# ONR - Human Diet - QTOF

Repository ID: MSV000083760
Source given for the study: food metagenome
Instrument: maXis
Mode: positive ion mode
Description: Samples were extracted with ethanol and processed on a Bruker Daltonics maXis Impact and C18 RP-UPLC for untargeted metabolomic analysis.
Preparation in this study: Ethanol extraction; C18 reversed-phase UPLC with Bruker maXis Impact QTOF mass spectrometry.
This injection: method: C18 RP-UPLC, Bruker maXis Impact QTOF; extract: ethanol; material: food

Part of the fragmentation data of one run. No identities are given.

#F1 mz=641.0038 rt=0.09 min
<peaks>
518.0026 : 17
602.0167 : 100
</peaks>

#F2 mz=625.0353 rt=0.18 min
<peaks>
393.9714 : 2
475.9942 : 2
477.9888 : 4
540.0057 : 11
558.0163 : 3
622.0287 : 100
623.0313 : 18
</peaks>

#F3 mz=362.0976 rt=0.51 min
<peaks>
85.0320 : 3
127.0386 : 2
140.0681 : 11
158.9947 : 2
161.0327 : 2
170.9984 : 3
182.0322 : 4
185.0410 : 20
191.0400 : 3
201.0083 : 3
203.0521 : 100
261.0310 : 2
329.0833 : 8
343.1004 : 3
</peaks>

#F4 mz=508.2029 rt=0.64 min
<peaks>
120.0808 : 88
121.0829 : 13
130.0636 : 4
131.0475 : 5
149.0590 : 6
166.0858 : 100
167.0888 : 8
210.0494 : 6
325.0886 : 4
</peaks>

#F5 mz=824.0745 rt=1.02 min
<peaks>
135.0029 : 2
203.0525 : 100
204.0557 : 9
205.0681 : 11
365.1021 : 3
622.0314 : 3
644.0106 : 48
645.0154 : 5
</peaks>

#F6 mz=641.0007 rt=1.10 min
<peaks>
602.0223 : 100
603.0140 : 61
</peaks>

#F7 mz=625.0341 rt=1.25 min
<peaks>
393.9703 : 2
455.9886 : 2
475.9945 : 2
477.9901 : 4
540.0057 : 11
558.0156 : 4
622.0286 : 100
623.0317 : 18
</peaks>

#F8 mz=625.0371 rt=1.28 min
<peaks>
393.9713 : 3
455.9879 : 2
475.9941 : 2
477.9894 : 4
540.0065 : 11
558.0175 : 4
622.0287 : 100
623.0316 : 18
</peaks>

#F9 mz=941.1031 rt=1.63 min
<peaks>
320.0786 : 100
321.0813 : 22
322.0760 : 5
522.1597 : 3
644.0131 : 49
645.0161 : 9
</peaks>

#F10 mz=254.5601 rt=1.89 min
<peaks>
98.9774 : 6
110.9753 : 8
112.9947 : 6
128.9866 : 9
130.0648 : 100
136.9921 : 7
158.0615 : 12
158.9270 : 8
201.0119 : 5
214.0214 : 7
219.0184 : 8
232.0270 : 9
237.0291 : 23
250.0364 : 5
</peaks>

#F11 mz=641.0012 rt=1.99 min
<peaks>
376.0678 : 27
508.1102 : 38
602.0259 : 100
622.0275 : 35
637.9785 : 27
</peaks>

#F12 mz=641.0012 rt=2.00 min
<peaks>
394.0755 : 20
602.0196 : 100
603.0291 : 33
</peaks>

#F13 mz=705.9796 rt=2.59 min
<peaks>
602.0224 : 11
644.0121 : 100
645.0078 : 8
705.9801 : 18
</peaks>

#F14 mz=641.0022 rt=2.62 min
<peaks>
602.0200 : 100
</peaks>

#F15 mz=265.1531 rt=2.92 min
<peaks>
89.0388 : 4
117.0329 : 28
118.0372 : 5
145.0289 : 72
146.0324 : 5
149.0583 : 13
162.0521 : 4
177.0541 : 100
178.0577 : 4
</peaks>

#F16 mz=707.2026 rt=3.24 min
<peaks>
365.1133 : 12
492.1445 : 14
602.0243 : 9
622.0188 : 6
644.0070 : 44
644.9984 : 5
707.2017 : 100
</peaks>

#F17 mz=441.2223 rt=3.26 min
<peaks>
145.0278 : 21
177.0550 : 100
178.0582 : 17
357.1778 : 8
369.1829 : 8
387.1962 : 7
423.2144 : 5
</peaks>

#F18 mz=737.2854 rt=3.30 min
<peaks>
557.2175 : 3
644.0106 : 17
645.0081 : 3
737.2826 : 100
</peaks>

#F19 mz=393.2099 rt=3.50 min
<peaks>
131.0039 : 3
207.0695 : 3
219.0648 : 2
393.2086 : 100
</peaks>

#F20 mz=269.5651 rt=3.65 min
<peaks>
98.9756 : 15
110.9755 : 16
126.0897 : 6
128.9858 : 7
130.0649 : 100
131.0672 : 11
152.9845 : 9
156.8882 : 4
158.0598 : 5
158.9956 : 5
170.9968 : 7
176.0694 : 5
214.0164 : 5
250.0401 : 5
</peaks>

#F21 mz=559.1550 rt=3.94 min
<peaks>
109.0289 : 4
162.0548 : 100
163.0589 : 11
190.0497 : 24
191.0515 : 3
208.0607 : 14
316.0820 : 3
</peaks>

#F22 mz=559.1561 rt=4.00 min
<peaks>
162.0550 : 100
163.0576 : 7
190.0498 : 25
191.0519 : 3
208.0606 : 13
334.0922 : 3
</peaks>

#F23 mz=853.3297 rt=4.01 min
<peaks>
853.3301 : 100
</peaks>

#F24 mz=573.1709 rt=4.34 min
<peaks>
109.0298 : 3
119.0496 : 5
147.0444 : 8
162.0547 : 100
163.0577 : 10
175.0386 : 31
190.0488 : 28
191.0522 : 5
207.0649 : 74
208.0612 : 17
222.0761 : 11
316.0858 : 2
334.0924 : 4
351.1058 : 5
</peaks>

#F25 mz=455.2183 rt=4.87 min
<peaks>
117.0361 : 5
145.0275 : 35
146.0307 : 7
149.0607 : 3
177.0544 : 100
178.0575 : 15
279.1691 : 9
</peaks>

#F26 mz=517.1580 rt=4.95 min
<peaks>
130.0654 : 5
134.9995 : 7
145.0287 : 7
177.0542 : 75
196.0379 : 6
342.0924 : 10
515.2830 : 9
517.1585 : 100
</peaks>

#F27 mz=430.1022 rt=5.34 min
<peaks>
98.9756 : 14
117.0337 : 17
145.0283 : 67
146.0315 : 8
149.0590 : 14
158.9969 : 7
177.0080 : 7
177.0541 : 100
178.0568 : 12
243.0173 : 9
261.0267 : 8
269.0321 : 12
287.0428 : 8
293.0312 : 7
</peaks>

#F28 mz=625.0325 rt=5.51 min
<peaks>
393.9715 : 3
455.9873 : 2
475.9929 : 2
477.9901 : 4
540.0059 : 12
558.0161 : 4
622.0291 : 100
623.0317 : 18
</peaks>

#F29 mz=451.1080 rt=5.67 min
<peaks>
117.0337 : 9
145.0272 : 52
149.0582 : 11
158.9962 : 16
177.0085 : 12
177.0545 : 100
178.0591 : 19
182.9961 : 10
201.0090 : 9
243.0201 : 15
269.0362 : 11
287.0437 : 13
359.0449 : 9
419.0687 : 11
</peaks>

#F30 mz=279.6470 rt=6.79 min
<peaks>
86.0964 : 31
104.1064 : 23
112.9913 : 20
118.9212 : 15
124.9995 : 78
136.9317 : 20
154.9406 : 20
162.9467 : 34
166.0639 : 24
180.9575 : 22
181.0262 : 20
184.0731 : 100
198.9689 : 20
240.1008 : 36
</peaks>

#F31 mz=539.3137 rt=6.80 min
<peaks>
81.0707 : 4
86.0971 : 7
95.0852 : 5
104.1077 : 7
109.1003 : 4
133.1020 : 3
146.9817 : 100
184.0754 : 3
240.0987 : 5
337.2732 : 63
338.2777 : 10
359.2541 : 8
483.2482 : 47
484.2511 : 10
</peaks>

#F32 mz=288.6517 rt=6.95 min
<peaks>
86.0991 : 22
104.1065 : 24
112.9919 : 12
125.0000 : 79
136.9324 : 36
162.9453 : 31
166.0644 : 15
180.9600 : 21
181.0256 : 15
184.0723 : 100
185.0772 : 11
198.9664 : 20
216.9794 : 12
240.0990 : 32
</peaks>

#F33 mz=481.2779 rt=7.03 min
<peaks>
308.2936 : 23
309.2996 : 3
337.2767 : 4
377.2679 : 4
395.2768 : 35
396.2828 : 8
405.1595 : 3
435.2386 : 10
436.2416 : 4
437.2865 : 100
438.2887 : 25
439.2921 : 6
479.2094 : 3
481.2751 : 62
</peaks>

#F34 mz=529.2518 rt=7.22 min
<peaks>
104.1059 : 6
181.0829 : 3
184.0724 : 4
198.9742 : 60
199.9746 : 3
216.9865 : 7
235.0024 : 3
244.9490 : 3
300.9769 : 3
435.1962 : 3
437.2043 : 100
438.2043 : 26
439.2088 : 3
529.2484 : 34
</peaks>

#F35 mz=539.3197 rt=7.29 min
<peaks>
104.1072 : 4
128.9530 : 2
184.0740 : 2
200.9527 : 3
483.2492 : 4
485.2645 : 19
539.3200 : 100
</peaks>

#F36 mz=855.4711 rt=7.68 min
<peaks>
184.0695 : 5
546.3688 : 5
683.3610 : 6
855.4730 : 100
</peaks>

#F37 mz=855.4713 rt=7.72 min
<peaks>
547.3589 : 4
855.4730 : 100
</peaks>

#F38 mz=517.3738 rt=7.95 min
<peaks>
135.0087 : 5
184.0750 : 11
348.8954 : 3
459.2458 : 4
517.3729 : 100
</peaks>

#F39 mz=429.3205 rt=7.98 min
<peaks>
158.9618 : 3
311.2924 : 17
312.3008 : 6
429.3181 : 100
</peaks>

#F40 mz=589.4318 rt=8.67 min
<peaks>
137.0551 : 6
554.4957 : 5
558.0220 : 6
559.0213 : 7
589.4277 : 100
</peaks>

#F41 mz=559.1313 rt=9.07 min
<peaks>
559.1312 : 100
559.4209 : 22
</peaks>

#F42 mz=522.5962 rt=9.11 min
<peaks>
184.0731 : 14
185.0735 : 5
195.1007 : 4
522.5992 : 100
</peaks>

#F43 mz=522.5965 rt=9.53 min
<peaks>
87.1015 : 2
137.0607 : 4
183.0595 : 3
184.0749 : 11
195.1005 : 3
221.1105 : 3
298.3456 : 3
519.3992 : 3
522.5972 : 100
</peaks>

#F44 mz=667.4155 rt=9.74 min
<peaks>
123.0416 : 5
137.0562 : 6
181.0821 : 5
195.0955 : 4
283.2616 : 6
311.2969 : 43
312.3000 : 5
599.4271 : 100
600.4340 : 39
601.4350 : 7
621.4143 : 10
622.4253 : 6
664.4392 : 5
665.4557 : 10
</peaks>

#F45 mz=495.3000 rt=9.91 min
<peaks>
104.1060 : 5
124.0836 : 5
135.1170 : 5
179.0659 : 8
184.0740 : 21
263.1262 : 5
295.1514 : 5
493.2964 : 5
493.3333 : 6
495.2980 : 100
</peaks>

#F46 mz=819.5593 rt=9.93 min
<peaks>
184.0729 : 100
185.0751 : 13
186.0775 : 3
521.3088 : 3
631.5720 : 4
632.5566 : 2
637.4963 : 3
762.5823 : 3
815.6331 : 4
816.6394 : 4
817.4413 : 2
819.5552 : 18
</peaks>

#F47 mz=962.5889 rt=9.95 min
<peaks>
681.3439 : 5
682.3478 : 2
683.3586 : 7
684.3657 : 2
799.5332 : 2
962.5892 : 100
</peaks>

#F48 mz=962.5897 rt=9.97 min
<peaks>
681.3461 : 8
682.3478 : 3
683.3608 : 7
684.3666 : 2
799.5337 : 2
962.5895 : 100
</peaks>

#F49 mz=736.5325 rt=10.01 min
<peaks>
123.0417 : 1
164.0163 : 1
184.0734 : 7
184.8898 : 1
185.0748 : 1
482.3050 : 1
575.4941 : 1
733.5686 : 1
734.4702 : 1
734.6004 : 1
736.5333 : 100
</peaks>

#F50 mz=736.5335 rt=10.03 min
<peaks>
120.9666 : 1
124.1229 : 1
181.0856 : 1
184.0732 : 13
185.0750 : 2
365.1851 : 1
482.3089 : 2
593.4601 : 1
599.4973 : 1
734.5984 : 3
736.5341 : 100
</peaks>

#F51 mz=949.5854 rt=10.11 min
<peaks>
146.9818 : 3
184.0734 : 4
669.3310 : 4
669.3625 : 5
751.5214 : 6
752.5266 : 4
810.6024 : 16
811.5974 : 5
812.6021 : 3
949.5846 : 100
</peaks>

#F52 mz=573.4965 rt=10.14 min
<peaks>
179.0694 : 3
184.8910 : 7
334.2887 : 3
336.2954 : 7
554.4984 : 6
556.5270 : 8
557.5217 : 4
571.3519 : 4
571.4725 : 6
573.4963 : 100
</peaks>

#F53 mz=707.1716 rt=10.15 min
<peaks>
149.0426 : 2
197.0814 : 1
223.0664 : 2
285.0091 : 2
287.0015 : 1
299.0659 : 2
300.0656 : 1
355.0705 : 3
356.0721 : 2
357.0668 : 2
358.0675 : 1
359.0298 : 2
361.0356 : 2
707.1695 : 100
</peaks>

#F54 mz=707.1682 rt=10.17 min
<peaks>
140.0668 : 5
184.0704 : 5
225.0660 : 2
293.1336 : 3
293.2107 : 2
321.1293 : 3
355.0711 : 4
357.0646 : 8
361.0261 : 2
705.5209 : 4
707.1682 : 100
</peaks>

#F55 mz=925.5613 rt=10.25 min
<peaks>
164.0074 : 7
206.0190 : 16
228.0858 : 6
290.0400 : 33
308.0497 : 20
326.0610 : 100
327.0645 : 11
599.5005 : 7
621.4836 : 13
719.4620 : 14
720.4645 : 6
762.5018 : 6
888.5397 : 5
925.5608 : 20
</peaks>

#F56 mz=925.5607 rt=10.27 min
<peaks>
164.0082 : 7
206.0173 : 15
228.0862 : 5
290.0400 : 39
308.0506 : 13
326.0614 : 100
327.0628 : 7
599.5068 : 10
621.4845 : 12
622.4861 : 7
719.4630 : 14
762.5004 : 6
888.5297 : 7
925.5592 : 21
</peaks>

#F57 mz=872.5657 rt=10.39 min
<peaks>
158.0818 : 6
161.1302 : 3
176.0937 : 6
184.0771 : 3
220.0351 : 11
245.2259 : 3
263.2357 : 5
319.2690 : 3
337.2769 : 4
599.5057 : 100
600.5050 : 49
601.5115 : 12
811.5925 : 3
818.5237 : 5
</peaks>

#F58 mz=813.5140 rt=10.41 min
<peaks>
146.9817 : 17
184.0732 : 100
185.0765 : 8
207.9987 : 6
533.2711 : 4
605.5489 : 5
627.5350 : 14
628.5479 : 6
629.5477 : 4
751.5276 : 11
752.5263 : 6
810.5958 : 15
811.5999 : 9
813.5090 : 24
</peaks>

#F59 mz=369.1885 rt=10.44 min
<peaks>
123.0424 : 100
179.0694 : 61
181.0818 : 65
184.8902 : 86
221.1159 : 47
237.1121 : 67
366.3699 : 58
</peaks>

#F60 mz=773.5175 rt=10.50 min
<peaks>
184.0743 : 100
185.0748 : 9
196.8707 : 5
223.0958 : 5
493.2746 : 17
522.3139 : 5
613.5495 : 5
771.5051 : 8
773.5154 : 92
</peaks>

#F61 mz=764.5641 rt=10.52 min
<peaks>
137.0599 : 1
184.0732 : 21
185.0756 : 2
367.1803 : 1
482.3105 : 1
489.2887 : 1
577.5084 : 1
584.5038 : 1
627.5310 : 1
761.5872 : 1
762.5955 : 1
764.5650 : 100
</peaks>

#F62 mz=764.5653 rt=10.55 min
<peaks>
184.0734 : 11
185.0776 : 1
251.1272 : 1
482.3119 : 1
761.5853 : 1
762.5917 : 1
764.5640 : 100
</peaks>

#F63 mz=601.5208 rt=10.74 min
<peaks>
95.0835 : 5
107.0852 : 3
121.1037 : 3
123.0402 : 5
223.0946 : 3
263.2348 : 3
545.4975 : 3
557.5063 : 3
582.5376 : 4
583.5471 : 5
598.5419 : 6
599.4189 : 3
599.5125 : 4
601.5264 : 100
</peaks>

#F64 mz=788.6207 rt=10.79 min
<peaks>
184.0733 : 100
185.0737 : 4
262.2516 : 6
280.2627 : 12
281.2651 : 2
298.2730 : 5
328.3186 : 2
590.5471 : 6
608.5636 : 25
609.5657 : 11
610.5605 : 3
626.5717 : 11
627.5757 : 6
788.6146 : 9
</peaks>

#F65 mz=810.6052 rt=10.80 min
<peaks>
146.9823 : 6
184.0738 : 15
191.0644 : 2
207.9982 : 2
309.1688 : 2
627.5243 : 4
751.5295 : 2
810.6058 : 100
</peaks>

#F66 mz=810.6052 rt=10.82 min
<peaks>
146.9801 : 10
184.0733 : 40
207.9954 : 6
311.2536 : 10
337.2720 : 5
627.5294 : 10
628.5269 : 4
751.5237 : 6
752.5143 : 5
810.6058 : 100
</peaks>

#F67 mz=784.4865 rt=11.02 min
<peaks>
123.0435 : 4
167.9808 : 8
184.0737 : 47
185.0782 : 4
185.9888 : 4
209.0790 : 4
311.1470 : 4
325.2119 : 14
337.2789 : 3
439.2250 : 15
440.2281 : 6
504.2434 : 4
782.1995 : 4
784.4888 : 100
</peaks>

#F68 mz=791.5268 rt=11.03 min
<peaks>
184.0729 : 18
185.0744 : 1
483.2915 : 1
491.3022 : 1
507.2904 : 1
511.2874 : 9
512.2933 : 2
535.2861 : 11
536.2917 : 4
615.4979 : 4
616.5053 : 2
788.6080 : 2
789.5380 : 1
791.5280 : 100
</peaks>

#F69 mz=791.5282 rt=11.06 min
<peaks>
184.0725 : 29
185.0771 : 3
337.2721 : 1
483.2938 : 1
511.2891 : 7
512.2916 : 3
535.2877 : 13
536.2822 : 5
615.4937 : 5
657.5074 : 1
788.6263 : 3
789.5551 : 5
789.6205 : 3
791.5284 : 100
</peaks>

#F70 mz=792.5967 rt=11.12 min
<peaks>
184.0738 : 4
185.0757 : 1
482.3025 : 1
535.2824 : 1
691.3439 : 1
792.5964 : 100
</peaks>

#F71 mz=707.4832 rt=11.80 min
<peaks>
90.9776 : 4
181.0828 : 3
303.2281 : 3
337.2762 : 4
639.4957 : 100
640.4990 : 45
641.4969 : 12
</peaks>

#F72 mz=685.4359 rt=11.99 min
<peaks>
123.0412 : 1
685.4359 : 100
</peaks>

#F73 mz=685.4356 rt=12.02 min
<peaks>
685.4358 : 100
</peaks>

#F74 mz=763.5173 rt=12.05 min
<peaks>
101.0714 : 100
102.0742 : 5
120.9653 : 16
158.9638 : 6
164.0078 : 23
327.1364 : 6
457.2354 : 7
599.5035 : 11
621.4818 : 30
622.4874 : 10
719.4604 : 9
</peaks>

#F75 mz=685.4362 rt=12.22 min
<peaks>
90.9764 : 2
123.0434 : 2
125.0217 : 2
137.0578 : 2
179.0694 : 3
181.0846 : 2
193.0826 : 3
251.1240 : 2
323.1454 : 3
615.4929 : 30
616.5060 : 13
617.4888 : 2
683.4396 : 3
685.4348 : 100
</peaks>

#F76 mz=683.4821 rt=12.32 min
<peaks>
124.0456 : 2
137.0578 : 5
181.0816 : 3
193.0823 : 2
211.0939 : 3
237.1090 : 3
277.1420 : 4
313.2699 : 3
337.2701 : 3
615.4968 : 100
616.4998 : 46
617.5037 : 8
681.3342 : 3
681.4214 : 4
</peaks>

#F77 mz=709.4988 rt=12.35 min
<peaks>
339.2905 : 2
641.5115 : 100
642.5145 : 48
643.5192 : 12
707.1697 : 5
707.4990 : 3
</peaks>

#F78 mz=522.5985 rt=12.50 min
<peaks>
123.0409 : 4
177.0895 : 5
193.0823 : 5
209.0763 : 4
237.1167 : 3
265.1063 : 4
270.3142 : 3
277.1470 : 4
295.1497 : 5
298.3524 : 4
335.1823 : 4
351.1769 : 3
519.3671 : 6
522.5969 : 100
</peaks>

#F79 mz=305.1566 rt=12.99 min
<peaks>
167.9926 : 5
249.1106 : 9
303.1089 : 5
303.1383 : 15
305.1559 : 100
</peaks>

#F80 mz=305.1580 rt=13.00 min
<peaks>
167.9941 : 5
212.2352 : 8
247.0931 : 8
249.1140 : 7
303.1008 : 4
303.1399 : 17
305.1570 : 100
</peaks>

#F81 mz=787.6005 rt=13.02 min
<peaks>
184.0735 : 11
187.0360 : 100
188.0397 : 13
205.0460 : 8
381.1862 : 4
483.2587 : 4
623.5508 : 18
624.5551 : 4
784.1808 : 4
784.4939 : 17
785.4489 : 4
785.4957 : 6
787.5972 : 51
</peaks>

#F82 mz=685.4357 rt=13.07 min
<peaks>
197.0765 : 8
203.0268 : 6
211.0946 : 7
217.1024 : 7
237.1095 : 8
255.1191 : 9
351.1748 : 6
369.1821 : 6
437.2126 : 6
617.5124 : 47
618.5137 : 15
683.4394 : 13
685.4319 : 100
</peaks>

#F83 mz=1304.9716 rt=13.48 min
<peaks>
288.9189 : 3
622.0191 : 3
683.9490 : 22
684.9573 : 3
685.9496 : 12
701.9600 : 100
702.9652 : 14
703.9608 : 50
704.9640 : 12
705.9662 : 3
711.9517 : 16
713.9578 : 9
1304.9839 : 18
</peaks>

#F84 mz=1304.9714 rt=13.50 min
<peaks>
622.0266 : 4
683.9547 : 18
685.9461 : 15
701.9587 : 100
702.9586 : 12
703.9616 : 47
704.9599 : 8
711.9506 : 17
713.9475 : 8
1304.9708 : 26
</peaks>

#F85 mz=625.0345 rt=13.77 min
<peaks>
393.9707 : 2
455.9877 : 2
475.9948 : 2
477.9899 : 4
540.0059 : 11
558.0161 : 3
622.0287 : 100
623.0315 : 17
</peaks>

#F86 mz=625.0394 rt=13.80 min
<peaks>
393.9699 : 2
475.9933 : 3
477.9895 : 5
540.0060 : 11
558.0171 : 4
622.0285 : 100
623.0310 : 18
</peaks>

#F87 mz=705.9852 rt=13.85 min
<peaks>
602.0236 : 12
603.0353 : 5
622.0357 : 4
644.0101 : 100
645.0172 : 10
705.9778 : 18
</peaks>
